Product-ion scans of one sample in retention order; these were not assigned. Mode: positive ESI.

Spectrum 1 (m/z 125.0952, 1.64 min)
125.0952|100; 84.0712|26; 107.0882|22; 106.0046|19; 108.0860|17; 109.1259|11

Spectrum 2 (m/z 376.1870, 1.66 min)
136.0750|100; 376.1880|96; 149.0597|88; 199.0601|63; 261.1242|63; 213.1222|49; 233.1299|48; 150.0603|43; 105.0327|41; 176.1316|40;
185.8924|39; 165.0877|38; 323.1878|36; 181.0493|34; 241.0798|34; 374.1307|34; 270.0661|34; 325.1169|34; 165.0519|33; 298.0525|32;
254.9910|32; 212.0216|31

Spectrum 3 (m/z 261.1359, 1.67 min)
261.1327|100; 221.0633|29; 207.1353|27; 149.0708|24; 125.0981|23; 202.0685|23; 132.0983|22; 221.1130|22; 165.1056|22; 161.1046|22;
252.1327|21; 246.0808|21; 193.0058|20; 209.1198|20; 235.0592|20; 153.0851|20; 211.8711|20; 217.0527|20; 237.0413|20; 207.0895|19;
143.1067|19; 195.0632|19

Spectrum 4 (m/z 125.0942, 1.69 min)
125.0941|100; 107.0798|27; 99.0810|23; 106.9893|23; 107.1004|23; 82.0710|15; 106.9400|10; 78.9479|3

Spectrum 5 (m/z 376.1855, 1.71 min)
261.1210|100; 213.1239|84; 149.0596|64; 376.1862|61; 136.0737|56; 116.0691|52; 150.0620|47; 288.8146|37; 157.0831|35; 93.0304|34;
291.1129|34; 337.1070|33; 199.0562|32; 210.0607|32; 312.6789|32; 294.1291|31; 127.0846|31; 331.2348|31; 216.0609|30; 156.1028|30;
171.0767|29; 341.1153|29

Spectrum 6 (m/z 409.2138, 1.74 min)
272.1392|100; 181.0841|84; 95.0834|75; 258.1389|73; 211.1051|58; 374.1500|56; 384.6894|52; 134.1035|50; 296.6780|48; 120.0802|44;
253.1109|44; 302.0572|44; 330.1904|44; 151.1166|44; 251.1219|44; 195.0842|43; 198.1263|43; 237.0107|43; 321.0758|42; 321.1602|42;
109.1032|42; 317.1343|42

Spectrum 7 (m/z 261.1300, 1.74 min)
261.1317|100; 132.1024|27; 206.0924|25; 201.1146|20; 187.1358|20; 225.1424|20; 104.0555|19; 101.0617|18; 224.0997|18; 130.0849|18;
167.0702|18; 162.1003|18; 90.0559|18; 147.0753|18; 164.0448|18; 156.1030|17; 88.1103|17; 224.1621|17; 95.0866|16; 153.0901|16;
167.1245|15; 245.1375|15

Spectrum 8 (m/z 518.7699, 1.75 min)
155.0797|100; 477.2481|96; 252.1334|79; 500.7575|65; 246.1372|65; 491.7648|54; 337.1026|49; 338.0984|47; 476.7536|46; 477.2793|46;
281.1174|44; 483.2382|43; 517.1449|42; 380.2288|41; 205.0921|41; 332.1693|40; 174.0767|40; 206.1296|39; 207.1068|39; 108.0489|38;
366.2029|38; 284.1806|38

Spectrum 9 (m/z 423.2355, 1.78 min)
423.2365|100; 223.0947|26; 326.1778|23; 244.1265|19; 126.0523|15; 400.2277|14; 180.9868|14; 344.8705|13; 374.7093|13; 392.2232|12;
182.0707|12; 267.1276|12; 298.1075|11; 181.0941|11; 103.0537|11; 229.0365|11; 132.0763|10; 239.1885|10; 261.1188|10; 141.0700|10;
326.6887|10; 113.0649|10

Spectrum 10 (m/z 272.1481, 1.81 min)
172.0597|100; 242.1270|52; 245.0949|49; 182.0797|48; 156.0705|47; 173.0643|40; 115.0391|40; 135.0881|40; 235.1779|39; 170.9440|37;
236.1208|37; 238.1809|37; 264.1596|37; 253.0614|36; 217.2019|35; 225.9631|35; 246.9857|35; 126.9793|34; 211.0933|34; 254.0204|34;
98.0626|33; 172.0895|33

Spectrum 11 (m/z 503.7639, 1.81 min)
501.1604|100; 310.1719|58; 426.7235|49; 501.7645|46; 155.0785|45; 407.2330|45; 503.7617|45; 167.1183|44; 213.1215|40; 337.1147|36;
494.7785|36; 248.0428|33; 437.7591|32; 154.8634|31; 428.1496|31; 137.0591|29; 226.1215|29; 426.2433|29; 109.0657|28; 245.1149|28;
259.1212|28; 186.0874|28

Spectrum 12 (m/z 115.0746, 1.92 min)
115.0744|100; 97.0642|33; 97.0221|13; 110.0374|10; 90.9409|3

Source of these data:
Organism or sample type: Homo sapiens
Instrument: maXis
Preparation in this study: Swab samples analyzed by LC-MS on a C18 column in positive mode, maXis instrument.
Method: C18 column, positive mode, maXis
Material: swab, mouth
Project: Surferbiome London
Keywords: surferbiome, american gut
MassIVE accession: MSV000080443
